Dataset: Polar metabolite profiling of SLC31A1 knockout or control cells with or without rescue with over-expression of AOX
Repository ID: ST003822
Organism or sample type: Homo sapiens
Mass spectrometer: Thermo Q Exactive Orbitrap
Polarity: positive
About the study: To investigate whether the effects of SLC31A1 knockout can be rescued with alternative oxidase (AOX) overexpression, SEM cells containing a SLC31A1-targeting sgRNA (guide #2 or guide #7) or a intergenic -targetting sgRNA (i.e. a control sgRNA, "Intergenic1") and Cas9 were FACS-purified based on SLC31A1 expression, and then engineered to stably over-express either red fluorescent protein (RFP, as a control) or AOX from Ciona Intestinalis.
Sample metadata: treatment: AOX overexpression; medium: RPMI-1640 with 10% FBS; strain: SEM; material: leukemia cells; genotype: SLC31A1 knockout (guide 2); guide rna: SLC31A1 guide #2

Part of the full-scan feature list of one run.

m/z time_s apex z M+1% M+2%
175.111 844 2.6e5 - - -
175.113 844 2.5e5 - - -
175.129 844 7.6e4 - - -
714.553 844 4.7e4 - - -
779.512 844 4.4e4 - - -
484.092 844 3.6e4 - - -
172.097 844 3.3e4 - - -
159.096 844 2.9e4 - - -
139.087 844 2.4e4 - - -
219.083 846 1.4e5 - - -
185.135 846 7.7e4 - - -
187.131 846 5.2e4 - - -
779.786 846 4.5e4 - - -
74.023 846 3.2e4 - - -
259.075 846 2.5e4 - - -
130.098 847 3.1e5 1 6 -
175.127 847 2.3e5 - - -
70.065 847 1.6e5 - - -
175.106 847 5.3e4 - - -
235.057 847 3.6e4 - - -
159.113 847 3.2e4 - - -
192.138 847 3.2e4 - - -
185.061 847 3.1e4 - - -
219.109 847 3.1e4 - - -
714.804 847 2.8e4 - - -
184.130 849 1.6e5 - - -
207.109 849 1.5e5 - - -
185.136 849 7.8e4 - - -
371.314 849 4.1e4 - - -
709.786 849 3.5e4 - - -
175.134 849 3.3e4 - - -
263.104 849 3.1e4 - - -
100.076 849 3.0e4 - - -
212.212 849 2.8e4 - - -
160.097 849 2.7e4 - - -
87.079 849 2.7e4 - - -
295.211 849 2.5e4 - - -
171.186 849 2.5e4 - - -
159.149 849 2.5e4 - - -
175.125 850 2.1e5 - - -
138.105 850 1.0e5 - - -
167.104 850 1.0e5 - - -
175.180 850 9.6e4 - - -
175.109 850 9.2e4 - - -
218.186 850 5.8e4 - - -
157.108 850 5.7e4 - - -
75.075 850 5.7e4 - - -
229.091 850 4.9e4 - - -
175.136 850 3.1e4 - - -
162.055 850 3.0e4 - - -
237.081 850 2.8e4 - - -
168.085 850 2.6e4 - - -
98.096 850 2.5e4 - - -
175.131 852 4.9e4 - - -
179.091 852 4.2e4 - - -
248.124 852 3.4e4 - - -
175.104 852 3.1e4 - - -
177.126 852 2.5e4 - - -
207.124 853 3.1e4 - - -
153.066 855 3.1e4 - - -
185.139 855 2.7e4 - - -
163.071 857 7.7e4 - - -
175.058 857 6.1e4 - - -
710.216 860 3.1e4 - - -
165.051 861 3.7e4 - - -
531.060 863 5.0e4 - - -
229.199 863 4.1e4 - - -
509.076 863 2.6e4 - - -
313.143 864 5.8e4 - - -
228.232 864 3.7e4 - - -
214.180 864 3.2e4 - - -
158.118 864 2.7e4 - - -
828.085 864 2.7e4 3 87 -
710.072 867 2.9e4 - - -
419.061 872 4.2e4 - - -
526.104 874 7.6e4 - - -
189.135 875 6.4e4 - - -
205.086 875 2.6e4 - - -
277.200 877 2.9e4 - - -
456.937 881 6.6e4 - - -
190.119 881 3.8e4 - - -
142.086 881 2.5e4 - - -
186.149 884 2.6e4 - - -
190.050 886 9.2e4 - - -
168.123 888 3.0e4 - - -
257.933 889 5.5e4 - - -
505.063 898 5.1e4 - - -
289.248 902 2.7e4 - - -
129.066 905 4.7e4 - - -
156.138 906 3.4e4 - - -
709.786 906 3.2e4 - - -
714.804 906 3.0e4 - - -
552.102 909 2.8e4 - - -
498.109 911 6.0e4 - - -
188.129 926 2.6e4 - - -
284.196 928 4.6e4 - - -
155.107 936 3.3e4 - - -
239.128 936 2.6e4 - - -
152.047 937 1.7e5 - - -
828.085 937 3.0e4 - - -
172.133 939 1.1e5 - - -
97.991 942 3.1e4 - - -
241.155 943 4.1e4 - - -
124.041 953 3.0e4 - - -
206.114 954 6.9e4 - - -
153.091 956 2.7e4 - - -
236.124 959 3.4e4 - - -
552.102 962 2.9e4 - - -
128.954 965 3.1e5 - - -
139.075 968 2.5e4 - - -
162.087 973 6.5e4 - - -
370.981 973 2.9e4 - - -
182.078 975 1.4e5 - - -
146.092 975 9.9e4 - - -
367.093 975 2.6e4 - - -
710.072 981 3.2e4 - - -
250.994 984 2.7e4 - - -
311.944 985 3.4e4 - - -
388.992 985 2.6e4 - - -
334.960 987 3.3e4 - - -
346.981 988 4.1e4 - - -
352.971 993 3.8e4 - - -
122.006 993 3.6e4 - - -
257.968 993 2.4e4 - - -
400.886 996 4.9e4 - - -
256.984 996 4.0e4 - - -
139.018 998 8.4e4 - - -
322.909 998 6.0e4 - - -
353.954 998 3.5e4 - - -
280.983 999 5.3e4 - - -
163.071 1001 1.3e5 - - -
221.017 1002 7.3e4 - - -
575.086 1002 3.0e4 - - -
293.005 1006 4.8e4 - - -
220.925 1006 3.1e4 - - -
233.968 1006 2.7e4 - - -
180.045 1007 1.1e5 - - -
335.944 1007 3.1e4 - - -
143.040 1009 1.6e5 - - -
440.942 1009 5.1e4 - - -
141.051 1009 3.7e4 - - -
163.033 1009 3.5e4 - - -
165.106 1010 7.5e4 1 21 -
294.227 1015 3.1e4 - - -
393.946 1018 8.7e4 - - -
298.993 1018 3.6e4 - - -
293.989 1018 2.4e4 - - -
158.165 1023 1.5e5 - - -
137.050 1023 3.3e4 - - -
211.097 1023 2.6e4 - - -
119.040 1024 4.8e4 - - -
144.928 1026 2.2e5 - - -
375.936 1026 8.8e4 1 21 -
378.899 1026 5.3e4 - - -
274.994 1027 8.2e4 - - -
452.880 1027 7.7e4 1 23 -
278.903 1029 3.4e4 - - -
351.936 1030 1.1e5 - - -
203.956 1030 3.2e4 - - -
218.936 1030 3.0e4 - - -
183.078 1032 2.6e4 - - -
376.899 1032 2.4e4 - - -
179.061 1034 5.3e4 - - -
390.876 1034 3.1e4 - - -
198.055 1034 2.5e4 - - -
135.077 1035 7.3e4 - - -
244.933 1035 4.3e4 - - -
304.899 1035 4.0e4 - - -
167.091 1035 2.9e4 - - -
165.094 1037 2.6e4 - - -
297.959 1038 8.6e4 - - -
198.001 1038 6.1e4 - - -
273.960 1038 5.5e4 - - -
418.892 1038 4.1e4 - - -
237.993 1038 3.1e4 - - -
219.983 1038 2.9e4 - - -
197.017 1040 1.0e5 - - -
165.080 1040 3.3e4 - - -
166.090 1041 2.2e5 - - -
438.840 1043 6.5e4 - - -
163.133 1044 9.4e4 - - -
239.027 1044 5.8e4 - - -
208.060 1044 3.9e4 - - -
215.028 1044 2.5e4 - - -
374.902 1046 2.3e5 1 16 -
315.970 1046 9.1e4 - - -
140.959 1046 3.4e4 - - -
142.948 1048 6.8e4 - - -
422.866 1048 4.8e4 - - -
135.102 1048 3.8e4 - - -
344.891 1048 3.5e4 - - -
360.864 1048 3.0e4 - - -
146.926 1048 2.5e4 - - -
186.944 1049 1.6e5 1 15 14
161.050 1049 1.5e5 - - -
296.925 1049 1.4e5 - - -
164.930 1049 8.9e4 - - -
184.920 1049 4.8e4 - - -
202.922 1049 4.7e4 - - -
400.855 1049 4.3e4 - - -
